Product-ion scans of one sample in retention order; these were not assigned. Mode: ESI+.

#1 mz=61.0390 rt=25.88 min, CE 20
41.041=100%
42.144=100%
49.542=100%

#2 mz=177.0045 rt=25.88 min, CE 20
43.053=100%
47.814=16%
53.940=60%
87.245=16%
146.099=16%
161.757=16%

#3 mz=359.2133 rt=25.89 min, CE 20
47.927=13%
50.917=13%
69.069=100%
126.090=13%
149.155=13%
156.141=13%
178.923=49%
212.930=43%
279.348=50%
341.295=44%

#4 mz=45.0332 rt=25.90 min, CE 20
40.808=100%

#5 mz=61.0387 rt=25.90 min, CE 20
42.473=100%
46.705=100%
52.654=100%
55.973=100%
58.268=100%
58.915=100%

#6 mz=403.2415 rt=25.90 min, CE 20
63.893=20%
103.141=20%
144.810=20%
208.989=67%
222.870=20%
236.841=100%
261.912=20%
280.968=20%
303.140=20%
403.245=93%

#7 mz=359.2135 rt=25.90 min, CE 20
161.891=56%
175.065=15%
182.078=61%
198.927=56%
222.101=15%
234.042=15%
252.216=15%
268.006=15%
301.041=60%
359.213=100%

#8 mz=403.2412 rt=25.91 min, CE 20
127.086=13%
197.144=13%
200.853=66%
280.865=55%
302.962=58%
328.063=13%
339.897=13%
351.987=13%
374.968=52%
403.244=100%

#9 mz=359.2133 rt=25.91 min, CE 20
56.964=100%
70.957=20%
102.863=20%
121.960=20%
149.968=73%
188.908=20%
190.970=20%
217.168=20%
299.087=76%
299.112=71%

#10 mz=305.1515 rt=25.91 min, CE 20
55.053=93%
61.038=63%
88.916=15%
93.895=15%
94.909=15%
117.063=15%
119.899=15%
120.900=15%
243.933=38%
305.150=100%

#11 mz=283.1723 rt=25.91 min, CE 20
40.790=9%
44.822=9%
45.033=55%
48.805=9%
50.621=9%
56.897=9%
57.069=100%
63.689=9%
65.620=9%
66.110=9%

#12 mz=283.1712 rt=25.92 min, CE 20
41.038=10%
45.032=100%
46.028=11%
46.036=16%
55.054=14%
89.060=12%
111.079=15%
133.985=25%
151.111=11%
166.953=11%

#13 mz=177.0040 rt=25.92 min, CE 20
42.865=19%
44.991=100%
46.624=19%
49.059=19%
73.385=19%
86.861=19%
104.393=19%
112.237=19%
123.632=19%
132.090=19%

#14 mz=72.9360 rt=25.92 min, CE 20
40.399=27%
50.416=27%
55.934=100%
61.926=27%
67.023=27%
70.593=27%

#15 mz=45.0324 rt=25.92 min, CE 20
42.364=31%
43.018=100%

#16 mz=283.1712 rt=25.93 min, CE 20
41.039=21%
42.041=21%
45.033=100%
45.042=24%
46.064=39%
56.071=18%
57.070=22%
61.390=11%
130.972=38%
207.015=24%

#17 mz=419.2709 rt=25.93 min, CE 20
43.959=21%
112.012=21%
119.143=21%
147.140=21%
155.972=21%
177.890=21%
256.835=21%
262.810=47%
329.910=74%
419.269=100%

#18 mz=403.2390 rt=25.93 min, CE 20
59.002=7%
69.955=7%
168.152=7%
218.037=7%
228.837=7%
256.729=7%
297.301=7%
315.127=7%
365.106=7%
403.239=100%

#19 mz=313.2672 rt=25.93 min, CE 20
42.974=16%
57.068=100%
81.069=77%
111.953=41%
122.916=16%
142.929=93%
147.177=16%
190.955=64%
232.949=18%
236.955=75%

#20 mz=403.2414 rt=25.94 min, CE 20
125.847=4%
151.978=4%
191.877=4%
222.908=17%
282.816=25%
315.881=4%
403.242=100%

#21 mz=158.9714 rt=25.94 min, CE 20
43.784=10%
48.441=10%
51.782=10%
53.718=10%
55.933=100%
57.552=13%
63.442=10%
68.669=10%
70.959=41%
83.388=10%

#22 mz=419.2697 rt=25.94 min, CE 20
64.985=8%
72.010=8%
111.900=8%
124.163=8%
129.928=32%
143.181=8%
199.853=37%
323.001=35%
384.243=10%
419.273=100%

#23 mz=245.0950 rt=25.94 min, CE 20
43.056=87%
57.070=100%
144.074=12%
211.805=12%

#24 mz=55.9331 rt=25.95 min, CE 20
41.767=100%

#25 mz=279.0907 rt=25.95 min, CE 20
45.033=59%
70.959=47%
74.952=72%
117.932=100%
148.991=49%
158.971=88%
169.099=61%
176.984=47%
196.016=64%
202.051=68%

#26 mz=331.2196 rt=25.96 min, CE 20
43.055=53%
56.057=38%
67.054=42%
97.930=48%
130.976=64%
160.906=50%
166.931=89%
168.925=38%
254.969=45%
331.221=100%

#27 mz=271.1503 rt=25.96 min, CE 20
43.018=74%
46.008=15%
55.064=27%
71.927=21%
95.102=15%
124.930=15%
148.921=53%
149.924=100%
178.917=68%
254.877=16%

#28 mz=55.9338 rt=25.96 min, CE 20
41.038=100%
42.113=16%
55.934=64%

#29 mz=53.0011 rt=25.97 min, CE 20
44.706=22%
53.002=100%

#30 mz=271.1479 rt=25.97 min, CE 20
70.065=53%
104.078=13%
145.056=13%
153.112=13%
159.925=69%
161.969=13%
180.980=100%
194.986=47%
196.924=13%
208.905=13%

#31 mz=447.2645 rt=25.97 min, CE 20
84.032=16%
87.047=16%
169.921=18%
171.130=16%
183.827=16%
207.793=16%
209.014=16%
262.851=81%
314.837=60%
314.937=100%

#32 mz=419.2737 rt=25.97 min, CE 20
74.028=4%
94.020=4%
130.132=4%
215.063=4%
341.304=11%
359.211=9%
370.822=4%
377.394=4%
415.660=4%
419.272=100%

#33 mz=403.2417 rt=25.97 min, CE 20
152.850=11%
182.874=11%
222.851=11%
223.871=11%
247.209=11%
293.756=11%
338.137=11%
344.666=11%
403.240=100%

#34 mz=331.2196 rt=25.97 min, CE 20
57.067=51%
97.931=57%
151.909=48%
168.924=73%
192.935=62%
205.996=60%
209.960=94%
227.941=79%
246.989=68%
331.219=100%

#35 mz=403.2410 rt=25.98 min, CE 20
75.035=56%
75.891=56%
110.915=56%
113.901=56%
115.980=56%
169.197=56%
179.034=100%
224.205=56%
255.180=56%
368.863=56%

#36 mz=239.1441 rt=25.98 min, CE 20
44.965=8%
45.036=100%
46.016=8%
46.036=59%
55.935=23%
62.887=8%
73.027=35%
118.984=28%
180.018=38%
196.078=8%

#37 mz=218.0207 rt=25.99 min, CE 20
43.018=63%
48.856=14%
52.290=14%
53.414=14%
55.934=17%
56.941=62%
62.890=14%
70.958=45%
72.936=85%
114.981=100%

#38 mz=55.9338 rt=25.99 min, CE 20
40.455=100%

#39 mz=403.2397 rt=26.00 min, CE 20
132.148=20%
154.906=20%
237.786=20%
240.923=57%
250.064=20%
277.224=20%
285.903=95%
322.078=20%
326.698=20%
403.240=100%

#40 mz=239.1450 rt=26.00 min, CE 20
45.033=100%
62.969=9%
140.124=9%
195.181=9%
236.900=9%

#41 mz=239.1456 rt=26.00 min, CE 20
40.117=11%
41.745=10%
45.034=100%
45.668=16%
47.357=10%
49.633=10%
50.487=10%
51.529=10%
64.373=10%
151.008=57%

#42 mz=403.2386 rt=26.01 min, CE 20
82.929=8%
105.998=8%
148.036=8%
151.978=8%
161.052=8%
164.018=8%
232.247=8%
257.836=35%
269.872=48%
403.238=100%

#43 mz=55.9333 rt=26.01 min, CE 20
55.933=100%
55.946=80%

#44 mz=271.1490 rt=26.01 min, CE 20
61.038=96%
89.905=50%
108.997=19%
113.143=19%
128.036=21%
168.010=75%
178.917=67%
187.873=19%
213.069=88%
254.247=100%

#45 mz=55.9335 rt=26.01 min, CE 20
44.662=13%
48.933=13%
55.934=100%

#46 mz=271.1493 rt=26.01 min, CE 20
73.903=19%
98.985=94%
129.988=75%
132.090=19%
134.890=100%
153.907=19%
158.816=19%
172.793=19%
212.098=19%
212.849=19%

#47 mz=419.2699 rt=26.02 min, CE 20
43.917=9%
72.059=9%
172.114=9%
186.078=9%
238.742=9%
270.800=9%
291.892=9%
302.943=9%
324.206=9%
419.268=100%

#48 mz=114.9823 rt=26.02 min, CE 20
50.780=7%
55.933=52%
56.941=100%
73.547=7%
92.645=7%
96.777=7%
101.500=7%
105.866=7%

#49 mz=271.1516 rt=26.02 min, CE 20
131.918=76%
151.870=22%
153.038=22%
160.160=22%
217.038=24%
254.246=100%

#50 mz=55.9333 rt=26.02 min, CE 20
42.006=20%
55.934=100%

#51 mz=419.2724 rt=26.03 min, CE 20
68.928=6%
122.029=45%
147.059=6%
168.898=6%
171.060=37%
186.844=6%
311.288=19%
360.214=26%
401.930=13%
419.271=100%

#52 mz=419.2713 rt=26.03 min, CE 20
45.031=27%
60.996=4%
104.062=4%
176.034=4%
181.923=4%
224.010=14%
228.105=4%
328.074=21%
359.214=13%
419.271=100%

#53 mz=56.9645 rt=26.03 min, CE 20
42.289=100%

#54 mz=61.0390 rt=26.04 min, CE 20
48.462=100%
51.700=100%
56.016=100%
56.935=100%

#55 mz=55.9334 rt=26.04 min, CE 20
41.948=5%
51.447=5%
55.933=100%

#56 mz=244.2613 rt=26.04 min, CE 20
44.040=14%
55.054=100%
77.979=14%
120.837=14%
156.865=14%
172.137=14%
213.248=70%
217.256=14%
244.260=43%

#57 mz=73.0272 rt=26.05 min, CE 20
55.233=22%
55.933=100%
61.461=22%
68.171=22%
71.321=22%

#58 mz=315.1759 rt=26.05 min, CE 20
43.950=21%
111.994=21%
113.961=81%
117.932=100%
132.899=88%
159.141=21%
191.989=47%
201.909=21%
254.041=21%
273.931=21%

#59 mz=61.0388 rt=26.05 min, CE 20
42.569=100%
47.253=100%
47.333=100%
50.565=100%

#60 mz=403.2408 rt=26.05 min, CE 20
64.899=27%
152.930=70%
155.047=27%
156.177=27%
160.199=27%
319.141=94%
403.238=100%

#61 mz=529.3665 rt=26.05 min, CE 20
98.035=43%
176.002=43%
180.147=43%
216.016=43%
306.179=43%
310.363=43%
329.874=100%
444.761=43%
449.760=43%
491.742=43%

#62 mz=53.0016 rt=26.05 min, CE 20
45.710=18%
53.001=100%

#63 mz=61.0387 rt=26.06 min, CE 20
47.865=100%

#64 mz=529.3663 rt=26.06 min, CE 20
47.978=41%
55.016=18%
65.084=18%
88.091=18%
133.086=100%
157.184=18%
209.852=59%
299.895=22%
315.183=49%
412.966=20%

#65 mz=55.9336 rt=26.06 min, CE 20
43.584=100%

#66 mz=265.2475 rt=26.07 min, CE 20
149.970=68%
162.999=100%
163.972=98%
176.804=15%
213.825=15%
230.246=15%
236.136=15%
246.819=56%

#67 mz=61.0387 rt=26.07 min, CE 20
41.893=24%
43.983=100%
54.233=24%
54.748=24%

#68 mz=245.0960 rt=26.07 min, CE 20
42.933=25%
45.979=25%
157.058=25%
245.096=100%

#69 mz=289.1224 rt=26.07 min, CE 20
42.046=22%
50.066=22%
62.929=22%
84.078=22%
200.854=100%
225.086=22%
289.125=85%

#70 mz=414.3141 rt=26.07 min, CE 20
45.033=100%
48.991=6%
51.060=6%
64.094=6%
121.062=29%
165.086=24%
190.918=6%
217.126=6%
235.927=18%
271.149=23%

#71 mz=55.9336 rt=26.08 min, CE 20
55.933=100%

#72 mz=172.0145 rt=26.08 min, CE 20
71.754=100%
85.467=100%
109.401=100%
143.603=100%
152.615=100%
165.363=100%
168.070=100%

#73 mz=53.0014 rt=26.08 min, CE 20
42.758=26%
53.001=100%

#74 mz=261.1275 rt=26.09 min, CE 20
45.040=100%
48.953=13%
55.933=69%
77.926=13%
103.867=13%
117.121=13%
126.992=13%
181.929=42%
244.911=58%
261.129=65%

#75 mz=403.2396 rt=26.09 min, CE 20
46.064=100%
102.924=16%
114.946=78%
147.990=16%
252.236=16%
272.944=56%
341.405=16%
345.231=64%
372.006=71%
403.242=47%

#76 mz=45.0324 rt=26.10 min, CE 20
42.209=100%
43.286=100%

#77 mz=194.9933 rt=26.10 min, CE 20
42.040=73%
56.968=42%
58.066=96%
59.910=16%
60.989=16%
107.998=16%
116.998=100%
146.955=84%

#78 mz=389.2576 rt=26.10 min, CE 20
79.048=28%
98.965=28%
123.118=28%
153.992=28%
168.984=28%
177.875=28%
189.051=91%
332.359=28%
354.987=28%
389.263=100%

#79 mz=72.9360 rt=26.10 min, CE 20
40.294=17%
49.917=17%
55.932=38%
69.558=17%
72.937=100%

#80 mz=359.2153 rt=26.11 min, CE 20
55.934=100%
71.894=25%
262.880=94%
268.856=25%
297.320=25%
330.253=25%

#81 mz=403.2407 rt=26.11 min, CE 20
85.981=30%
105.862=30%
202.248=30%
284.859=30%
285.844=100%
287.260=30%
330.008=30%
334.655=30%
345.241=93%
370.241=30%

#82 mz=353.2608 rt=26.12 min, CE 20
49.943=28%
55.905=28%
72.013=28%
115.896=28%
203.928=100%
277.836=28%
297.735=28%

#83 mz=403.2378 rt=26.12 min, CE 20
45.030=14%
122.126=14%
161.014=94%
170.968=14%
196.979=100%
253.210=50%
259.960=44%
343.226=38%
361.020=36%
403.239=56%

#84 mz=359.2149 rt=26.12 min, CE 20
43.055=58%
55.081=13%
116.950=75%
176.000=51%
213.088=13%
213.947=100%
249.289=13%
299.891=28%
341.301=48%
359.211=35%

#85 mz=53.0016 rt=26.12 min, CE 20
47.982=10%
48.716=10%
53.003=100%

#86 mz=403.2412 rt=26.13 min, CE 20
134.952=9%
175.785=9%
232.254=9%
257.873=60%
278.817=9%
303.293=9%
343.919=9%
345.233=31%
369.274=9%
403.236=100%

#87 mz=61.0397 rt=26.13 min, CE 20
41.831=100%

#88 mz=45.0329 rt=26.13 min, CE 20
43.327=100%

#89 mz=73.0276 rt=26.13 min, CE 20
46.315=100%
48.541=100%
52.472=100%
58.600=100%
61.264=100%
62.119=100%

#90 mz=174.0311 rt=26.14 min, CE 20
40.776=90%
43.284=90%
49.024=90%
62.054=90%
67.922=90%
79.461=100%
109.187=90%
111.724=90%
141.202=90%
154.219=90%

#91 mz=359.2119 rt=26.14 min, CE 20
43.959=16%
48.051=16%
57.067=100%
71.034=16%
112.847=16%
120.907=16%
125.076=16%
131.989=16%
166.927=68%
245.952=82%

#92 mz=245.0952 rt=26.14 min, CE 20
68.944=100%
106.060=100%
117.998=100%
184.237=100%
187.868=100%
208.978=100%

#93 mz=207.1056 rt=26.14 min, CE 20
51.520=100%
52.508=100%
77.007=100%
92.306=100%
97.797=100%
101.847=100%
119.209=100%
145.291=100%
146.815=100%

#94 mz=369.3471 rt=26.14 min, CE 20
71.085=100%
71.918=7%
79.023=7%
120.085=41%
122.960=7%
139.073=30%
165.088=39%
184.920=7%
218.165=7%
302.090=7%

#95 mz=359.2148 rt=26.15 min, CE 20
89.941=24%
132.901=100%
139.177=24%
195.950=24%
196.095=24%
225.204=24%
239.048=24%
244.940=63%
278.942=32%
359.216=79%

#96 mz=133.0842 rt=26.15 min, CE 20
57.039=20%
64.001=20%
86.095=100%
97.039=20%

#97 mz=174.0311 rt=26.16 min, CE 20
57.239=100%
58.623=100%
63.529=100%
66.039=100%
75.328=100%
102.627=100%
104.303=100%
115.510=100%
143.964=100%
144.523=100%

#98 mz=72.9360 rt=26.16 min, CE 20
53.534=22%
55.934=100%

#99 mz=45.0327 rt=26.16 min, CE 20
40.862=100%

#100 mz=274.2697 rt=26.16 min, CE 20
83.020=100%
147.131=11%
206.098=75%
212.024=11%
226.995=11%
243.133=11%
274.269=90%

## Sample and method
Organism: Homo sapiens
Acquired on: Bruker TIMS tof MS
Preparation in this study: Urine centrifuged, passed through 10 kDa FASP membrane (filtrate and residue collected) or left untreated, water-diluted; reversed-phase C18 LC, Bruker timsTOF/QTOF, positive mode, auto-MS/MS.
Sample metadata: extract: untreated raw urine; material: urine; chromatography: Reversed phase; Bruker Intensity Solo 1.8 C18-2 (2.1 × 100 mm 1.8 μm 90 Å); factor: Metabolite peak Area; sample source: Urine
Project: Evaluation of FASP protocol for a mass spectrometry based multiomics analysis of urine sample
